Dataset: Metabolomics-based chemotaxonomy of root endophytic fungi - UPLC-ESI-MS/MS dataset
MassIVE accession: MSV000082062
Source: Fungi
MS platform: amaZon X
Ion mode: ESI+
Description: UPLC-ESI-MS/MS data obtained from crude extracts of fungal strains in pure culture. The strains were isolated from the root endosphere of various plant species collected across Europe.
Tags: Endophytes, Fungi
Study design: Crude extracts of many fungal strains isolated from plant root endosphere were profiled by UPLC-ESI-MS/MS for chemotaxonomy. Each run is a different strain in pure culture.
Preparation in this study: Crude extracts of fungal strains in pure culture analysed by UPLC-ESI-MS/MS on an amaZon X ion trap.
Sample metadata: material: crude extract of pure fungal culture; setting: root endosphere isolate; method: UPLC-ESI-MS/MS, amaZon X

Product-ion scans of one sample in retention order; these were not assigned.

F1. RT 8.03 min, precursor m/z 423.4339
strong (>30%): 277.109 295.136 309.000 351.057 369.088 403.206 404.186 405.229
medium (5-30%): 223.055 267.117 296.170 310.003 352.094 370.074 387.185 401.147 406.209 407.295

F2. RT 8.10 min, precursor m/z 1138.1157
strong (>30%): 654.295 1024.526 1025.527 1120.539 1121.516
medium (5-30%): 359.131 484.224 523.354 541.215 542.206 655.328 672.323 882.415 883.419 1026.516 1109.617 1110.549 1119.625

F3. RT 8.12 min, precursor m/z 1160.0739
strong (>30%): 1016.546 1017.585 1131.571 1132.587 1133.575 1143.538
medium (5-30%): 773.404 774.451 916.430 917.491 931.511 988.531 990.583 1018.567 1116.589 1132.134 1142.516 1144.568

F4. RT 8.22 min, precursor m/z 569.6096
strong (>30%): 350.176 498.230 498.725 504.210 550.261 551.342 552.296 560.233
medium (5-30%): 256.144 367.191 437.232 457.215 476.304 505.187 512.755 549.999 553.131 560.689

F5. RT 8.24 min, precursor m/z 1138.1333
strong (>30%): 654.253 1024.504 1025.512 1120.540 1121.541
medium (5-30%): 484.143 523.268 541.192 542.240 615.318 655.242 882.415 883.424 1007.416 1023.527 1026.490 1109.684 1119.569

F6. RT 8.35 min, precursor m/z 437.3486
strong (>30%): 303.096 419.219
medium (5-30%): 229.153 259.037 304.102 369.239 375.234 377.244 391.141 392.169 395.098 401.225 420.243 421.167
weak (<5%): 367.202 417.205 418.203

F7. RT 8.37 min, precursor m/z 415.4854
strong (>30%): 119.135 295.070
medium (5-30%): 120.137 127.074 133.083 247.060 277.070 279.076 395.100 396.199 397.146

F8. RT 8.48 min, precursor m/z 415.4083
strong (>30%): 119.104 295.061
medium (5-30%): 117.153 120.110 127.025 133.089 246.998 259.044 277.001 279.087 397.081 398.221
weak (<5%): 294.687

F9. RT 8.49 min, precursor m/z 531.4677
strong (>30%): 235.163 307.061 397.172 411.144
medium (5-30%): 220.112 228.897 236.129 237.070 242.983 251.209 277.083 279.030 279.971 294.924 308.103 398.206 410.836 412.099

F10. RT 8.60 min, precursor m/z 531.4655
strong (>30%): 235.138 243.076 307.053 397.094 397.999 411.153 412.140 469.050
medium (5-30%): 220.178 236.096 236.999 261.108 335.004 396.748 410.862 415.221 467.128 470.036

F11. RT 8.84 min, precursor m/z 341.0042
strong (>30%): 200.161
medium (5-30%): 184.223 187.238 201.192
weak (<5%): 267.143 326.110

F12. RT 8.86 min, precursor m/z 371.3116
strong (>30%): 268.303 343.036
medium (5-30%): 231.033 271.955 314.992 322.179 325.172 335.181 336.400 339.050 341.059 347.719 350.023 351.333 352.180 353.201 355.091 357.039

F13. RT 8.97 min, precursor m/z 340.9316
strong (>30%): 186.198 200.167
medium (5-30%): 313.078

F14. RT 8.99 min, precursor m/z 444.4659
strong (>30%): 227.159 380.287 408.181 426.221
medium (5-30%): 156.101 171.146 200.049 222.122 298.098 300.201 366.220 381.235 390.199 398.228 399.246 409.214 425.184 427.224

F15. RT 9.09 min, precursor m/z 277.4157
strong (>30%): 207.101 217.172 221.062 241.161 259.176
medium (5-30%): 121.164 135.131 149.116 161.153 171.135 175.113 189.162 193.054 195.143 203.118 231.176 235.166 242.199

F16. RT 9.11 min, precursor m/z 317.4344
strong (>30%): 100.124 219.025 219.220 242.053 282.252 298.252 299.153 300.317 306.272
medium (5-30%): 106.028 191.036 201.053 238.835 251.022 271.162 272.150 291.303 292.153

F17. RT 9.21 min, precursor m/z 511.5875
strong (>30%): 265.158 266.168 267.152 319.239 389.239 407.276
medium (5-30%): 223.150 225.104 227.164 268.150 281.124 283.191 349.180 371.121 390.244 408.214 449.293 493.208

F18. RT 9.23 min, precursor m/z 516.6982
strong (>30%): 204.049 222.076
medium (5-30%): 205.064 223.043
weak (<5%): 189.014

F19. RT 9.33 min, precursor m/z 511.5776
strong (>30%): 265.112 267.138 319.185 389.255 390.293 407.261
medium (5-30%): 207.077 223.071 225.220 266.170 268.197 305.198 320.301 349.222 371.148 406.197 467.281 494.203

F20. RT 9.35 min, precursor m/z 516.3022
strong (>30%): 204.048 222.057
medium (5-30%): 190.012 205.076 218.085 223.048 238.049 390.128 395.237 411.277 413.244 418.047 453.006 497.291 498.118 498.334 499.113 499.299

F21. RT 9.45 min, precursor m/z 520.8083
strong (>30%): 184.077 502.285
medium (5-30%): 185.094 204.016 221.955 503.321 504.231

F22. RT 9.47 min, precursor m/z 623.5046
strong (>30%): 369.109 423.162 477.230 495.173 551.145 569.165
medium (5-30%): 424.180 441.154 496.197 552.190 570.179
weak (<5%): 370.147 371.103 478.246 605.203

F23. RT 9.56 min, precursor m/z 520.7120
strong (>30%): 502.285
medium (5-30%): 184.050 204.050 503.287 504.292

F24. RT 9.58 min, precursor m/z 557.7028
strong (>30%): 521.429 539.399 540.609
medium (5-30%): 223.131 225.084 245.102 257.272 313.243 375.213 401.310 411.328 424.178 453.220 469.481 473.483 521.650 522.278 540.230

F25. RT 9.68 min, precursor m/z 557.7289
strong (>30%): 279.213 403.355 521.398 538.240 539.368 540.330
medium (5-30%): 243.217 261.163 280.186 300.203 319.207 403.099 404.286 415.203 445.258 497.157 522.377 541.254

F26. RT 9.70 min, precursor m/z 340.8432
strong (>30%): 155.152 186.222
medium (5-30%): 279.147 280.159 296.326 313.030 322.249 323.131
weak (<5%): 151.086 184.227 200.196 323.843

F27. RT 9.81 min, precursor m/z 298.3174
strong (>30%): 186.214 279.189
medium (5-30%): 184.197 187.188 191.084 197.097 243.191 245.128 254.281 261.120 263.171 271.250 278.172 280.209 281.194
weak (<5%): 151.169 156.099 237.103

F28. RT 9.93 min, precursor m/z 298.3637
strong (>30%): 158.162 243.169 263.177 278.189 279.215 280.307
medium (5-30%): 107.115 151.177 183.191 199.073 217.148 234.187 244.133 245.179 261.204 262.189 281.140 282.223

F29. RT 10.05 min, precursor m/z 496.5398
strong (>30%): 478.318
medium (5-30%): 184.059 479.315
weak (<5%): 480.226

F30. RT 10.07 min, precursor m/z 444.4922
strong (>30%): 227.131 380.240 408.211 425.254 426.248 427.213
medium (5-30%): 157.093 171.105 200.086 201.109 366.240 367.261 384.205 390.167 398.216 399.106 410.212 428.251

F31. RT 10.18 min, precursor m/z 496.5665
strong (>30%): 418.215 477.255 478.304 479.292 480.383
medium (5-30%): 184.022 267.158 327.135 350.066 396.039 398.020 437.071 451.105 455.054 459.344 467.285 468.235 479.061

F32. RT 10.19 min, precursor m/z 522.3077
strong (>30%): 184.061 504.285
medium (5-30%): 177.045 315.060 337.261 367.193 368.210 385.222 481.110 503.262 505.340

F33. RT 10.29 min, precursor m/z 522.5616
strong (>30%): 504.334 505.304
medium (5-30%): 184.044
weak (<5%): 506.317

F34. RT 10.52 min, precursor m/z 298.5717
strong (>30%): 279.212
medium (5-30%): 137.178 233.209 255.161 261.247 270.288 280.118 280.325
weak (<5%): 161.178 221.928 268.266

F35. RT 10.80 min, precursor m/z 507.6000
strong (>30%): 381.165 421.204
medium (5-30%): 155.089 243.104 259.145 287.120 382.175 422.176
weak (<5%): 171.063 227.099

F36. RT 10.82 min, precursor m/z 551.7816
strong (>30%): 287.126 425.188 465.182
medium (5-30%): 199.120 215.025 243.130 271.125 303.076 331.126 426.178 466.215 505.973 509.208 532.184 533.168 534.367 535.158
weak (<5%): 299.138

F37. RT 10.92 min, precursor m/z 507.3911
strong (>30%): 381.137 421.193
medium (5-30%): 171.057 243.058 259.036 275.120 382.152 389.151 390.219 405.336 422.161 460.251 488.050 488.376 489.245 490.328 491.205 499.173

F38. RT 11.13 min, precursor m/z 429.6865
strong (>30%): 311.258
medium (5-30%): 149.147 294.242 312.190 312.368 315.085 319.053 327.116 331.303 368.086 369.209 386.237 390.117 398.272 411.203 412.224 420.195 421.991

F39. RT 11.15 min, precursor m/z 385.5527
strong (>30%): 201.866 254.022 367.191 368.304 368.712
medium (5-30%): 123.022 154.989 227.052 243.053 247.084 261.022 273.085 275.177 330.717 339.247 350.928 366.429 376.834

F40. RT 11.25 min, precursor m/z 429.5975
strong (>30%): 311.299 319.176 411.275
medium (5-30%): 247.927 263.171 288.213 312.199 315.119 317.186 329.180 338.177 339.130 341.253 345.066 393.305 410.340 412.265 420.707

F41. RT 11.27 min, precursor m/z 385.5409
strong (>30%): 367.173
medium (5-30%): 143.051 201.111 215.131 217.061 293.229 311.147 324.303 326.945 328.088 340.301 349.303 363.186 365.997 366.233 368.183 371.204 383.084

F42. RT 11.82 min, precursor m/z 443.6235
strong (>30%): 217.101 261.195 270.178 319.303 370.960 374.834 381.214 399.357 407.053 425.741 426.133
medium (5-30%): 149.146 373.116 381.366 424.302 424.500 425.272 427.157

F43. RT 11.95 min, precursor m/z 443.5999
strong (>30%): 186.185
medium (5-30%): 147.047 166.115 187.109 216.104 276.148 282.256 300.187 301.086 301.256 319.091 383.041 423.191 424.114 424.341 424.693 425.276 426.266

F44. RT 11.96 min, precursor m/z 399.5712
strong (>30%): 357.130 381.256 382.310
medium (5-30%): 217.152 221.023 222.991 255.053 311.265 313.277 341.288 352.137 354.741 356.152 375.908 376.724 379.281 380.401 389.737

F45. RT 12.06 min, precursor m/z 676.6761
strong (>30%): 336.143 549.249 563.287 564.248
medium (5-30%): 218.081 232.102 337.172 350.159 351.197 354.171 449.222 463.211 464.259 550.257 565.284
weak (<5%): 236.154

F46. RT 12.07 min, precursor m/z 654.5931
strong (>30%): 196.134 210.182 441.252
medium (5-30%): 197.077 199.903 211.190 214.131 228.151 427.149 442.257 527.295 541.274 626.309 627.293 635.365
weak (<5%): 458.894 528.210 636.133

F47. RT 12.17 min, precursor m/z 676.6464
strong (>30%): 336.157 350.155 549.277 563.267 564.252
medium (5-30%): 218.131 337.200 368.243 449.289 463.243 464.201 550.276 602.233 609.151 632.326 657.246 658.237 659.259

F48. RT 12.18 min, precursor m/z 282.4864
strong (>30%): 247.223 265.193
medium (5-30%): 121.165 137.162 149.140 151.110 163.192 177.133 191.200 248.262 266.231
weak (<5%): 123.121 125.151

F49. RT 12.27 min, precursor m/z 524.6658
strong (>30%): 313.283 359.221 359.700 360.204
medium (5-30%): 314.297 331.194 357.737 358.233 360.693 361.189 387.192 479.232
weak (<5%): 481.167

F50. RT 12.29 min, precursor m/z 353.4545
strong (>30%): 157.051 223.134 231.114 259.053 313.180 319.296 336.274
medium (5-30%): 175.136 213.959 236.928 277.022 284.177 284.865 301.311 305.210 314.365 334.147 350.115

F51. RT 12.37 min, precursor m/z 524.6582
strong (>30%): 313.297 359.207 359.704 360.178
medium (5-30%): 314.278 331.218 358.248 360.673 387.241 479.191
weak (<5%): 357.703 361.220

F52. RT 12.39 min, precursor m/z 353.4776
strong (>30%): 226.251 316.210 331.147 334.300
medium (5-30%): 103.053 126.095 179.195 248.147 258.991 270.991 276.116 279.959 317.760 324.289 333.962 335.287 342.303 342.743

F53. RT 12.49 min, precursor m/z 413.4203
strong (>30%): 226.988 233.015 245.009 246.996 259.012 273.038 274.010 283.011 285.088 286.973 301.112 395.206
medium (5-30%): 154.899 216.949 236.945 271.056 287.153 396.237

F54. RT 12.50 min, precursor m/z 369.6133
strong (>30%): 110.117 112.990 139.116 154.104 213.022 236.297 238.935 271.241 281.053 305.096 312.297 320.272 323.347 324.897 336.399 338.149 351.255 352.171

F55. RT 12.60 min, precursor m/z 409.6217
strong (>30%): 229.162 267.159 391.280
medium (5-30%): 161.172 169.119 171.141 173.135 213.085 227.099 230.077 231.115 249.129 283.187 285.251 321.160 339.211 351.217 392.329

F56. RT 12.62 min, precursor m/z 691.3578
strong (>30%): 350.191 563.332 564.276 577.175 578.252
medium (5-30%): 232.178 336.170 351.196 368.155 463.293 477.269 481.334 565.240 575.333 577.351 579.169 672.427 689.500

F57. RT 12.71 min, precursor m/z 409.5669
strong (>30%): 267.160 284.139 285.165
medium (5-30%): 201.130 209.107 223.127 225.162 227.146 249.155 265.158 266.167 268.175 283.135 286.190 351.240 365.228 366.239 391.264

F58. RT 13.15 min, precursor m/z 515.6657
strong (>30%): 392.226 499.255
medium (5-30%): 237.071 238.173 258.270 283.125 284.138 292.741 317.086 333.057 349.229 425.293 437.221 481.299 496.349 497.241 498.202 510.303

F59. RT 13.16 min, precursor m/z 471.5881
strong (>30%): 142.930 351.313 391.238 392.278
medium (5-30%): 148.988 188.057 345.147 352.250 368.308 383.304 393.247

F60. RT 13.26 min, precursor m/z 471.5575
strong (>30%): 142.923 221.178 338.196 351.196 352.322 359.159 361.245 391.187 392.184 417.181 455.332 463.753
medium (5-30%): 305.123 339.033 411.294 436.486 453.086 463.249

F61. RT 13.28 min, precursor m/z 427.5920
strong (>30%): 244.299 408.231 409.061 409.274
medium (5-30%): 161.043 247.260 265.199 284.147 300.209 339.067 367.178 369.196 378.762 384.311 390.248 399.428 410.290 411.089

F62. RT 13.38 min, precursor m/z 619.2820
strong (>30%): 551.197 601.220 602.268
medium (5-30%): 273.021 341.058 342.073 355.111 463.179 509.196 510.150 545.250 552.222 603.261 617.275
weak (<5%): 437.221 563.165 575.351 599.227

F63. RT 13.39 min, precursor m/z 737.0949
strong (>30%): 340.079 341.068 342.093 343.078 377.324 735.464
medium (5-30%): 272.047 273.034 326.053 375.343 378.292 395.292 557.288 610.268 667.310 668.326 717.395 734.455

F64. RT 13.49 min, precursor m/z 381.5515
strong (>30%): 135.116 207.114 251.147 313.085 339.208 340.241 362.991
medium (5-30%): 143.105 268.042 364.427

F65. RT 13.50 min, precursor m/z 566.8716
strong (>30%): 341.312 387.261 387.764
medium (5-30%): 342.312 388.239 388.705 389.221 507.231

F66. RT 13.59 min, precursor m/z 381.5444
strong (>30%): 339.128 360.952 362.267 364.271 365.107
medium (5-30%): 147.147 182.993 267.169 276.022 305.303 307.240 308.147 327.147 340.959 357.334 359.803 362.908 363.155

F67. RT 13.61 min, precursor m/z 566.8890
strong (>30%): 341.311 387.236 387.733 388.275 388.745
medium (5-30%): 342.315 359.104 386.232 389.199 415.150 417.272 507.160 508.197 550.626 551.399
weak (<5%): 360.423 385.709 435.295

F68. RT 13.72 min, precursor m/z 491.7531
strong (>30%): 333.261 379.229 413.390 447.272 451.363 472.353
medium (5-30%): 323.300 331.153 341.270 349.139 385.261 446.339 449.188 457.208 469.274 473.230 474.255 475.070

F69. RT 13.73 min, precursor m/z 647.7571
strong (>30%): 385.198 441.250 591.310
medium (5-30%): 291.129 329.151 347.106 348.152 386.242 427.341 442.238 592.374 613.355 617.248 645.408
weak (<5%): 234.991 479.332 535.339

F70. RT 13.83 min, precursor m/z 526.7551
strong (>30%): 270.270
medium (5-30%): 271.279 282.223 300.279 508.519

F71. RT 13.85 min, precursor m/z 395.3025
strong (>30%): 269.141 311.164 377.257
medium (5-30%): 133.157 159.056 173.145 187.097 229.150 241.197 251.121 268.153 283.232 284.347 293.169 325.185 353.100 372.825 378.261

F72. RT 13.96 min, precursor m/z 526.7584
strong (>30%): 270.270
medium (5-30%): 271.310 282.253 283.252 300.260 327.181 411.288 413.296 508.507 509.387
weak (<5%): 481.249

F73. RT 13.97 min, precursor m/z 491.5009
strong (>30%): 361.206 377.261 379.249 380.240 445.334 473.098 487.384 489.335
medium (5-30%): 378.330 411.334 443.197 447.431 469.536 471.269 472.158 473.370 474.159 474.380

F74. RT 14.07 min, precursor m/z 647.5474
strong (>30%): 527.349 528.322
medium (5-30%): 329.141 385.213 441.266 442.268 529.353 567.359 591.319 592.284 645.373
weak (<5%): 347.139 568.286
